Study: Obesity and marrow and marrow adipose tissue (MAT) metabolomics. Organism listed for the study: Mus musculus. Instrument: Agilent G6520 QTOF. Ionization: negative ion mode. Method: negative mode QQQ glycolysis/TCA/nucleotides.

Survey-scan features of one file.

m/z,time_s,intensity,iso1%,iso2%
236.989,1065,8.7e2,-,-
396.866,1065,8.2e2,-,-
524.930,1065,7.5e2,-,-
501.263,1065,5.2e2,-,-
410.967,1065,4.9e2,-,-
233.925,1066,9.1e2,-,-
236.992,1066,8.3e2,-,-
467.009,1066,7.5e2,-,-
287.911,1066,4.6e2,-,-
496.985,1066,4.2e2,-,-
470.930,1067,5.9e2,-,-
349.017,1067,5.4e2,-,-
134.895,1067,4.2e2,-,-
313.974,1067,4.1e2,-,-
192.991,1068,1.1e3,-,-
198.998,1068,7.5e2,-,-
257.929,1068,5.5e2,-,-
364.886,1069,7.5e2,-,-
595.020,1070,8.6e2,-,-
256.969,1070,5.4e2,-,-
187.097,1070,3.9e2,-,-
464.909,1071,8.3e2,-,-
560.878,1071,5.3e2,-,-
442.982,1071,4.7e2,-,-
504.286,1071,4.6e2,-,-
333.953,1071,4.4e2,-,-
351.010,1072,8.6e2,-,-
208.938,1072,8.4e2,-,-
380.975,1072,7.9e2,-,-
511.020,1072,4.8e2,-,-
404.946,1073,9.9e2,-,-
625.031,1074,7.5e2,-,-
310.908,1075,6.0e2,-,-
492.960,1075,5.0e2,-,-
547.054,1075,3.4e2,-,-
216.910,1076,6.2e2,-,-
496.936,1076,5.6e2,-,-
474.937,1076,5.4e2,-,-
715.124,1076,4.7e2,-,-
560.887,1076,4.7e2,-,-
